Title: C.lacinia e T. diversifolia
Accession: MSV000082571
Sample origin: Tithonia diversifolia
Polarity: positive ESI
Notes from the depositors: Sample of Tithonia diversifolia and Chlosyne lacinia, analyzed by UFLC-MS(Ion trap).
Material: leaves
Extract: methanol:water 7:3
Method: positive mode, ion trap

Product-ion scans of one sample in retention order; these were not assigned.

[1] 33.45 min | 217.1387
strong (>30%): 131.1169
medium (5-30%): 193.0830 186.2045

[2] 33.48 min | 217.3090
strong (>30%): 189.3041 173.2097

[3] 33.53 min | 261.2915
strong (>30%): 243.1812 215.1738 201.1252 199.1864
medium (5-30%): 242.3018 225.2110 176.0543 173.1145

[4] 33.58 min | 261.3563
strong (>30%): 243.2140 215.1316 187.1170
medium (5-30%): 244.1484 225.1481 220.0232 183.1170 173.2105 147.1792

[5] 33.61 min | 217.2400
strong (>30%): 175.0857

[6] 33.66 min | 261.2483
strong (>30%): 243.2767 225.2113 215.0567
medium (5-30%): 219.2106 215.2555 189.1170 187.0538
weak (<5%): 121.1470

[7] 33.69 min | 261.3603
strong (>30%): 243.2969 243.1074 242.2108 215.1581 199.1797
medium (5-30%): 217.1786 189.1168 173.2103

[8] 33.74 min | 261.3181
strong (>30%): 243.2317 225.1691 218.1485
medium (5-30%): 242.9828 232.2415 215.2553 201.0859 197.2103 173.1792

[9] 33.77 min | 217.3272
strong (>30%): 159.2105 81.1704
medium (5-30%): 126.1456

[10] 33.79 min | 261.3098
strong (>30%): 243.1571 242.2620 215.1055 201.2577 199.0233
medium (5-30%): 246.1484 225.1166 200.1176 176.1169 108.1483

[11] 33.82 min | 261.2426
strong (>30%): 215.1522 201.1167
medium (5-30%): 243.2770 217.2731 197.1793 194.0236 173.0911
weak (<5%): 243.0511

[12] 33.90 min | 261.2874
strong (>30%): 243.1983 242.0235 215.2289 201.1325 187.2108
medium (5-30%): 225.1484 189.2413

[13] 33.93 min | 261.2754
strong (>30%): 243.1023 201.2420
medium (5-30%): 225.2394

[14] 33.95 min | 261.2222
strong (>30%): 243.1540 215.1722
medium (5-30%): 233.2743 225.2093 219.2106 201.1480 153.1484

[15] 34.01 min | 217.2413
strong (>30%): 175.1474 172.1482 95.1160

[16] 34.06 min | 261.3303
strong (>30%): 243.1518 201.2009
medium (5-30%): 225.1787 159.1501

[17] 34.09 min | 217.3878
strong (>30%): 199.2109 173.0857 81.2167
medium (5-30%): 177.1469

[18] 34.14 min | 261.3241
strong (>30%): 244.0865 243.1170 215.1476 149.1166 132.9917
medium (5-30%): 216.1410 159.1483

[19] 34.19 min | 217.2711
strong (>30%): 189.1169 148.9608
medium (5-30%): 176.9605 175.9601 81.0849

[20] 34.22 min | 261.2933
strong (>30%): 243.1158 215.0861 201.1789 199.2107

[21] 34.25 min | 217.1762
strong (>30%): 147.2732 105.1480
medium (5-30%): 193.4616

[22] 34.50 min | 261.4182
strong (>30%): 219.9918 215.2332
medium (5-30%): 243.1478

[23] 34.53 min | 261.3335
strong (>30%): 215.1568
medium (5-30%): 203.0233 131.1483

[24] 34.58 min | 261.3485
strong (>30%): 215.1807
medium (5-30%): 175.2103 173.1164

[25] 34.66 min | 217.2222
strong (>30%): 176.9921 81.1485

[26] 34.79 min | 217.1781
strong (>30%): 81.1985

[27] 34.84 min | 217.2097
strong (>30%): 196.2097 167.2108

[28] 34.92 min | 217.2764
strong (>30%): 199.2113
medium (5-30%): 198.1788 158.1797

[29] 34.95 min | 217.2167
strong (>30%): 199.1468 81.1479

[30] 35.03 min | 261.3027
strong (>30%): 215.0554 197.2419
medium (5-30%): 199.1170

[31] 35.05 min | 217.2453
strong (>30%): 149.0846 81.2359

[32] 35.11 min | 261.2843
strong (>30%): 243.2381 215.2175 201.1481
medium (5-30%): 242.1794 203.1167 199.0538

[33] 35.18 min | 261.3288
strong (>30%): 243.1329 218.3042 215.1726
medium (5-30%): 153.1163

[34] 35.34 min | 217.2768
strong (>30%): 175.2104 157.0858 108.0536

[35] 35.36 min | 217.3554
strong (>30%): 170.1784 159.2722
medium (5-30%): 157.1055

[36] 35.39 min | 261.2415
strong (>30%): 215.2280 215.0354 161.1791
medium (5-30%): 243.1786

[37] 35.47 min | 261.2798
strong (>30%): 243.2305 163.1168
medium (5-30%): 102.2078 83.2384

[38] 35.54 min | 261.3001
strong (>30%): 243.1814 203.0856
medium (5-30%): 217.1482 198.1170

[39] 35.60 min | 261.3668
strong (>30%): 243.0959 215.1249
medium (5-30%): 203.1794

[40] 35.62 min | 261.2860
strong (>30%): 243.2950
medium (5-30%): 244.9605 197.1481 172.9892

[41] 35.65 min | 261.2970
strong (>30%): 243.1357 230.1171 225.1810
medium (5-30%): 199.1649 173.1790

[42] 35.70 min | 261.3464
strong (>30%): 219.0858 215.2206 201.1796 199.3355

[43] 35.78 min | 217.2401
strong (>30%): 161.2731

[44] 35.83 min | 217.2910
strong (>30%): 198.3980

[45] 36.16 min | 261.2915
strong (>30%): 243.1993 215.1490 175.9921 143.0859
medium (5-30%): 199.1159

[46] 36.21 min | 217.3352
strong (>30%): 157.2089 111.2045

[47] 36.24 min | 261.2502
strong (>30%): 243.1811
medium (5-30%): 183.0860 175.1169

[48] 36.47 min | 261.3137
strong (>30%): 215.1807 198.1481
medium (5-30%): 243.2707 225.1796

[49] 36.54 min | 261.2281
strong (>30%): 163.1483
medium (5-30%): 176.1795

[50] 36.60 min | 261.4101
strong (>30%): 243.2421 197.2107 193.2419 187.1171 176.0232 147.1171

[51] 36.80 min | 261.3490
strong (>30%): 203.1225 166.1173

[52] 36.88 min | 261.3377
strong (>30%): 243.1803 145.1476
medium (5-30%): 215.2097 108.0851

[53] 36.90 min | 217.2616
strong (>30%): 81.1049

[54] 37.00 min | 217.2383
strong (>30%): 81.0492

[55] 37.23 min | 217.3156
strong (>30%): 91.1474
medium (5-30%): 175.3290

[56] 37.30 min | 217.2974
strong (>30%): 171.1168
medium (5-30%): 81.0820

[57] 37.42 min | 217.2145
strong (>30%): 81.2418

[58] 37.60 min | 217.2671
strong (>30%): 188.1483
medium (5-30%): 81.1354

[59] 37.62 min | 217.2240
strong (>30%): 149.1486

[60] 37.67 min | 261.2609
strong (>30%): 199.2732 129.1482
medium (5-30%): 243.2054

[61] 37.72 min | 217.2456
strong (>30%): 81.1022

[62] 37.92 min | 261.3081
strong (>30%): 173.1482
medium (5-30%): 242.2666 215.3356

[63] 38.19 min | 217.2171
strong (>30%): 148.1483
medium (5-30%): 81.1721

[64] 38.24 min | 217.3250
strong (>30%): 81.1264
medium (5-30%): 186.0805

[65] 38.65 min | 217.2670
strong (>30%): 172.2103 81.1476

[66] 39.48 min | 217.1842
strong (>30%): 81.1163

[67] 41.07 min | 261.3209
strong (>30%): 215.1437

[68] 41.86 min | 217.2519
strong (>30%): 192.9892

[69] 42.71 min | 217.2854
strong (>30%): 185.1484
medium (5-30%): 157.3964

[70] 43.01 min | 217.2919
strong (>30%): 192.0855

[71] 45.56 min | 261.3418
strong (>30%): 176.0548 108.1160
medium (5-30%): 217.2047

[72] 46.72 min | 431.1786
strong (>30%): 362.9919 226.9969
medium (5-30%): 295.0098 159.0632

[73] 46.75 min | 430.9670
strong (>30%): 362.9865 227.0189
medium (5-30%): 294.9480 159.0777

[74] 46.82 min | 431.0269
strong (>30%): 362.9947 226.9920
medium (5-30%): 295.0422 159.0887

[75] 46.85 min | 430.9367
strong (>30%): 362.9664 227.0253
medium (5-30%): 295.0274 159.0598

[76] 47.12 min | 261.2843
strong (>30%): 243.0858 217.2419 193.8983 162.1482
medium (5-30%): 193.0543 175.9602

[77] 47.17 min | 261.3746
strong (>30%): 243.2101 190.1158 143.2105
medium (5-30%): 192.8646 91.1456

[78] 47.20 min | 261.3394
strong (>30%): 243.0963 215.1742
medium (5-30%): 238.0539 233.2109 219.1484 201.2165 200.9605 173.2235 169.1471 148.1793

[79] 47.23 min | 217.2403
strong (>30%): 175.0516 81.1483

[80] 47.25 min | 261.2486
strong (>30%): 243.1336
medium (5-30%): 202.2730 200.1161 197.2722 179.2107

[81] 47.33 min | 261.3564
strong (>30%): 243.2362 243.0103 215.2400 201.2070
medium (5-30%): 233.2733 219.9918 200.9296 180.8358 169.0858 143.1171

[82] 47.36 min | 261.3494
strong (>30%): 215.2162 214.9295 189.1795
medium (5-30%): 243.0547 233.1794 194.1165 183.0835 171.1483

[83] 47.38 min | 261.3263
strong (>30%): 243.2025 215.2749 194.0544
medium (5-30%): 242.3021 219.2726 201.2414

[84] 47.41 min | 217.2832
strong (>30%): 176.1347 175.9334
medium (5-30%): 175.0851 171.9598 81.0972

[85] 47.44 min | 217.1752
strong (>30%): 175.0520
medium (5-30%): 149.0546
weak (<5%): 195.8003

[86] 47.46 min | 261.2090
strong (>30%): 243.1342 242.1822 201.1957 199.2570 175.9920
medium (5-30%): 257.1196 215.0540 173.1790 159.1169
weak (<5%): 202.8966

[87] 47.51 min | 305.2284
strong (>30%): 281.9243 264.0624 260.1812 258.8674 245.1482
medium (5-30%): 277.0229 173.8982

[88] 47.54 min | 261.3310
strong (>30%): 243.1271 237.1795 219.9513 201.0858 173.2105
medium (5-30%): 238.7735 237.9917 217.1479 215.8972 215.1791

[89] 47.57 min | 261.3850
strong (>30%): 249.7422 243.1702 215.2096 169.0854
medium (5-30%): 221.0231 205.1782 203.2105 201.2106 199.0231 175.1794

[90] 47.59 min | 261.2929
strong (>30%): 243.1557 215.1722
medium (5-30%): 238.0861 225.0233 219.9105 197.1479 174.1798 171.1163 155.0858

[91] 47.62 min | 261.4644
strong (>30%): 243.1264 215.1972
medium (5-30%): 243.2974 233.1483 220.1587 206.9608 203.1994 201.1960 199.0243 197.1140

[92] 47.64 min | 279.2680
strong (>30%): 219.1460 194.0573 149.1101
medium (5-30%): 237.8891 221.0233 205.1388 201.1389 191.0230

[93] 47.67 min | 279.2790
strong (>30%): 219.1365
medium (5-30%): 237.9450 205.1284 201.1301 149.1129

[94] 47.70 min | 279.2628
strong (>30%): 219.1044 204.8894 149.1450
medium (5-30%): 256.0695 205.1936 201.1352 194.0529
weak (<5%): 261.1653 252.1482

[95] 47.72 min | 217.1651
strong (>30%): 175.0380
medium (5-30%): 176.0336
weak (<5%): 194.0823

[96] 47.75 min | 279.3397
strong (>30%): 219.0983 149.1075
medium (5-30%): 237.9478 215.1169 205.1097 201.1895 194.1022

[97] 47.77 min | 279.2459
strong (>30%): 219.1136
medium (5-30%): 223.1170 205.1340 201.0896 149.0758
weak (<5%): 255.8357 204.7747

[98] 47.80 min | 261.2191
strong (>30%): 243.1882 215.1839 201.1609
medium (5-30%): 237.9609 225.2111 220.0447 218.0239 199.1793 197.1515 178.9606

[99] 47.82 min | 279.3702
strong (>30%): 219.1272
medium (5-30%): 243.1410 201.1082 149.1256

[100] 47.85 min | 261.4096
strong (>30%): 243.1901 215.1960
medium (5-30%): 241.8669 241.2442 225.0611 219.9199 217.2138 203.0941 177.1169 173.1312
